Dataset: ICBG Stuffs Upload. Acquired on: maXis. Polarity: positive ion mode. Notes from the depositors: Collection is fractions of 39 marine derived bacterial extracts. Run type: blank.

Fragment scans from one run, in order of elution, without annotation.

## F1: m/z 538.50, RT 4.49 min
250.90; 88
312.46; 63
329.47; 71
339.48; 100
368.47; 96
368.99; 70
377.49; 68
404.52; 69
424.47; 96
451.50; 70

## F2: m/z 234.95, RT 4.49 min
80.73; 45
88.65; 47
174.00; 44
176.94; 47
178.92; 52
180.93; 83
191.94; 48
193.95; 48
198.93; 100
234.94; 74

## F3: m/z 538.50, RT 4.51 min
150.97; 53
312.47; 48
320.93; 54
348.48; 42
353.88; 46
377.47; 75
404.50; 46
433.94; 44
451.49; 100
454.97; 65

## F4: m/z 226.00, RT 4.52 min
52.33; 50
86.58; 40
122.97; 38
126.97; 40
135.00; 39
152.90; 35
156.98; 52
174.96; 46
174.99; 100
175.98; 38

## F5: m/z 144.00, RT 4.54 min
97.96; 73
106.16; 55
115.97; 77
116.93; 57
116.97; 71
121.94; 52
124.98; 68
133.98; 83
134.94; 100
134.96; 61

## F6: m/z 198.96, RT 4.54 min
55.50; 26
120.96; 23
122.95; 38
138.96; 51
140.96; 25
156.96; 24
158.97; 38
172.98; 25
174.98; 100
192.98; 24

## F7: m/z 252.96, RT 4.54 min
127.27; 23
198.93; 49
216.94; 45
232.95; 28
234.95; 100
236.95; 35
239.94; 25
251.13; 25
252.95; 35
252.98; 29

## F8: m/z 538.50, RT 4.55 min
185.95; 62
250.93; 69
265.46; 71
321.93; 67
330.64; 65
339.48; 97
348.49; 100
368.45; 71
454.94; 69
474.92; 71

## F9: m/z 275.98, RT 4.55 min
70.15; 44
134.94; 58
134.96; 58
149.18; 47
174.91; 44
198.93; 100
198.95; 47
208.93; 48
230.93; 64
234.95; 69

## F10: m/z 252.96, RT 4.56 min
115.79; 23
180.93; 35
198.93; 25
198.96; 23
228.33; 26
234.95; 100
236.95; 28
239.94; 23
250.94; 24
252.97; 24

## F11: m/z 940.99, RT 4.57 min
169.32; 49
229.13; 45
348.49; 67
498.49; 63
499.25; 51
499.47; 63
504.70; 54
657.98; 70
759.10; 100
790.14; 62

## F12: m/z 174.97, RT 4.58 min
74.91; 23
90.41; 23
116.93; 21
133.98; 21
134.94; 27
140.95; 24
156.96; 39
164.96; 22
172.98; 24
174.98; 100

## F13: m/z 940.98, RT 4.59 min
194.46; 57
320.47; 52
348.99; 61
395.49; 100
395.98; 57
433.91; 69
451.50; 68
498.48; 63
498.99; 73
780.19; 65

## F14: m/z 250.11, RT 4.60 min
53.47; 41
102.09; 43
114.16; 42
134.95; 50
198.93; 58
200.13; 46
206.04; 42
216.94; 100
233.96; 43
234.95; 55

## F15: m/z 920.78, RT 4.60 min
250.91; 10
321.93; 17
433.94; 18
453.94; 14
565.96; 18
566.97; 10
677.98; 66
678.98; 11
789.98; 100
790.98; 23

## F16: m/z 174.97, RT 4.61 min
110.84; 25
115.97; 23
120.01; 22
120.95; 34
124.98; 27
138.96; 55
156.97; 82
156.99; 23
174.97; 100
175.00; 27

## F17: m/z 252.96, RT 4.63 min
102.31; 40
164.46; 34
180.93; 34
198.93; 93
199.92; 51
200.91; 40
216.93; 90
234.95; 100
236.95; 43
252.95; 66

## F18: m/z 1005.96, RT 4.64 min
444.86; 42
612.26; 36
798.78; 35
807.13; 35
822.15; 59
845.10; 43
943.99; 71
944.98; 48
1005.79; 39
1005.97; 100

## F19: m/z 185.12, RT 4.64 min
80.13; 37
89.23; 32
97.96; 31
106.97; 31
124.98; 34
124.99; 31
134.05; 33
142.99; 100
152.96; 35
172.97; 37

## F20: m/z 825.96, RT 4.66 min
245.89; 16
262.94; 16
315.90; 17
355.92; 16
459.42; 17
472.90; 16
583.94; 15
597.80; 17
693.95; 33
825.97; 100

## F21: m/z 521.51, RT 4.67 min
95.01; 72
186.99; 52
247.93; 72
254.98; 64
292.47; 56
312.46; 100
320.47; 64
321.93; 90
339.94; 100
399.21; 62

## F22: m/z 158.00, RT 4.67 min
96.10; 34
97.99; 35
122.95; 39
124.98; 100
125.47; 39
133.98; 69
134.98; 52
138.95; 49
142.98; 93
143.99; 46

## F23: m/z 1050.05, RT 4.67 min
129.06; 100
135.00; 17
144.00; 19
269.70; 23
441.18; 17
540.68; 21
549.41; 18
582.26; 17
736.00; 18
964.52; 18

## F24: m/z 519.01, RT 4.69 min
112.01; 34
156.62; 36
320.49; 39
321.93; 41
339.47; 100
348.47; 53
365.93; 36
386.47; 92
425.51; 34
474.96; 34

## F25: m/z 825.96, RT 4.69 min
169.04; 20
319.17; 21
337.90; 19
348.37; 21
434.58; 24
477.84; 20
581.94; 30
594.79; 20
693.90; 27
825.96; 100

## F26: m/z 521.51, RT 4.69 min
150.97; 83
168.99; 86
170.71; 89
186.68; 88
187.00; 88
230.92; 88
320.93; 100
321.92; 88
339.50; 95
359.09; 89

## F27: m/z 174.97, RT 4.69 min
119.07; 38
120.94; 33
124.97; 40
127.95; 45
138.95; 36
145.95; 36
156.96; 100
164.46; 34
174.97; 57
175.01; 43

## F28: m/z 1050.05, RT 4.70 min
49.74; 23
107.09; 28
129.05; 100
170.96; 25
408.42; 22
451.92; 29
551.13; 19
561.25; 20
728.50; 34
990.94; 21

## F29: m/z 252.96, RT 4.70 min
76.05; 32
95.97; 27
158.93; 28
198.93; 58
205.67; 32
216.94; 65
221.00; 32
234.95; 100
236.96; 33
252.96; 36

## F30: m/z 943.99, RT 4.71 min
368.48; 27
395.49; 20
404.40; 20
507.50; 21
716.45; 24
774.65; 18
789.99; 19
891.59; 20
902.03; 17
943.99; 100

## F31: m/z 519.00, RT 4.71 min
150.97; 51
166.02; 75
247.93; 52
249.91; 63
283.47; 62
312.46; 100
339.48; 89
349.00; 55
433.95; 52
453.94; 52

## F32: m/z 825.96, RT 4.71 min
242.67; 20
250.05; 18
340.87; 21
436.74; 20
447.91; 19
471.94; 17
558.80; 17
628.72; 24
690.29; 18
825.97; 100

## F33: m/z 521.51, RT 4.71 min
95.01; 100
236.96; 57
299.90; 46
312.46; 46
321.93; 48
339.47; 68
340.47; 46
359.86; 60
395.46; 46
433.93; 50

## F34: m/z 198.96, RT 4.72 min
81.45; 26
91.88; 25
120.95; 32
134.95; 28
135.59; 29
138.95; 47
140.96; 56
156.97; 30
174.98; 100
176.98; 37

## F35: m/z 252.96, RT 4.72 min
120.06; 36
140.92; 35
165.43; 32
198.93; 35
199.93; 35
216.94; 79
221.06; 32
231.44; 33
234.95; 100
235.94; 49

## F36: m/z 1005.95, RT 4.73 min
202.00; 27
231.09; 32
250.90; 26
513.12; 27
553.95; 30
600.03; 26
740.78; 30
849.64; 34
947.06; 27
1005.96; 100

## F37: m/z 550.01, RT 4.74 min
87.07; 46
115.96; 100
133.97; 35
166.03; 40
177.98; 35
190.07; 47
312.46; 41
319.93; 35
417.89; 35
451.94; 64

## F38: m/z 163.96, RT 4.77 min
107.92; 44
115.97; 40
124.97; 54
133.99; 45
134.48; 50
137.95; 42
143.78; 55
143.98; 100
144.82; 42
147.95; 46

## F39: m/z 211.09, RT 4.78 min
82.75; 40
115.97; 65
122.97; 44
124.98; 100
133.98; 65
136.95; 44
142.99; 65
156.97; 67
172.98; 47
174.99; 58

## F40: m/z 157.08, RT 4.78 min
70.50; 39
108.96; 55
116.97; 46
123.01; 38
125.98; 48
131.51; 53
133.98; 41
136.94; 44
142.98; 100
157.02; 45

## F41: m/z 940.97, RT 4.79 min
395.49; 82
442.49; 93
451.51; 81
498.51; 72
515.46; 75
518.73; 79
565.95; 78
620.78; 81
699.00; 100
709.68; 72

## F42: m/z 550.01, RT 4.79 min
70.55; 69
92.03; 68
102.30; 68
113.97; 92
133.97; 76
226.97; 71
247.93; 81
330.46; 71
386.47; 71
507.49; 100

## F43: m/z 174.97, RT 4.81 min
102.96; 43
116.93; 46
124.98; 46
128.03; 45
134.97; 39
138.95; 71
152.96; 42
153.09; 42
156.98; 42
174.97; 100

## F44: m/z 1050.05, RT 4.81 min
95.17; 22
110.64; 26
129.05; 100
130.06; 20
518.53; 25
657.92; 23
762.80; 24
998.56; 22
1005.94; 36
1006.97; 24

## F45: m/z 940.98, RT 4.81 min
348.49; 71
358.44; 66
451.53; 70
493.50; 74
498.49; 75
574.73; 100
669.13; 75
678.02; 77
807.08; 86
822.49; 78

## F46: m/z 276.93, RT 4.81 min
151.96; 81
197.92; 57
198.93; 70
198.96; 75
216.94; 58
217.95; 61
218.94; 92
234.95; 100
235.42; 54
252.93; 65

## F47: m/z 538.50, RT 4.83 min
247.92; 44
272.37; 45
321.93; 47
339.47; 100
348.48; 62
368.97; 51
395.49; 78
433.93; 63
451.49; 47
454.95; 46

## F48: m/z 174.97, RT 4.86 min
49.46; 44
115.97; 37
133.98; 40
134.94; 42
138.95; 66
142.99; 37
143.98; 44
146.45; 33
156.96; 60
174.97; 100

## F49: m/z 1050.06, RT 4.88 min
127.07; 22
129.05; 100
329.24; 24
445.01; 21
719.23; 20
728.76; 21
741.69; 20
834.13; 19
901.09; 24
975.72; 25

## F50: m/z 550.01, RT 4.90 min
113.97; 36
115.96; 100
160.50; 34
312.46; 34
395.48; 37
408.58; 34
442.34; 37
455.05; 40
490.27; 34
520.27; 35

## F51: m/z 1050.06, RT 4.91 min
49.43; 36
129.05; 100
130.06; 35
451.97; 41
507.97; 36
524.48; 40
540.99; 45
791.60; 38
943.99; 48
1044.55; 45

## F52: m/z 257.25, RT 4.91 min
142.98; 46
158.97; 45
173.94; 47
200.92; 63
200.94; 100
207.02; 45
227.08; 39
234.95; 62
235.97; 46
236.95; 87

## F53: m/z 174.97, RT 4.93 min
54.76; 28
75.21; 29
97.96; 30
105.00; 28
116.02; 28
124.99; 30
136.94; 36
137.50; 29
158.96; 27
174.97; 100

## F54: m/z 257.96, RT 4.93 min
116.46; 39
122.96; 40
157.08; 45
164.96; 40
171.08; 38
189.10; 47
200.93; 40
216.94; 66
224.93; 45
234.94; 100

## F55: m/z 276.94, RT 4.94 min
116.03; 28
116.93; 32
134.94; 46
217.43; 31
234.95; 100
236.95; 31
247.10; 30
252.93; 49
252.96; 49
253.98; 28

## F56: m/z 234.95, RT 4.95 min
134.52; 46
144.96; 45
157.95; 51
159.67; 46
169.03; 57
182.08; 46
192.56; 58
197.04; 51
198.92; 49
234.95; 100

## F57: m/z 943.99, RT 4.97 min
368.47; 17
386.97; 13
452.00; 13
465.14; 19
507.49; 13
659.96; 18
742.75; 14
811.24; 13
902.15; 15
943.99; 100

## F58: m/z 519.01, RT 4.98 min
95.01; 84
134.99; 63
169.01; 64
229.92; 82
292.47; 79
312.44; 66
339.48; 82
348.48; 100
385.50; 68
396.00; 64

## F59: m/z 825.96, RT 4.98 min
261.91; 33
285.92; 18
332.01; 19
357.90; 26
359.91; 18
431.93; 17
469.91; 21
581.93; 34
693.95; 23
825.96; 100

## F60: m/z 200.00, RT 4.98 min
66.05; 58
120.95; 69
122.95; 90
127.08; 62
130.07; 51
138.96; 66
140.96; 58
158.97; 94
174.98; 100
177.01; 52
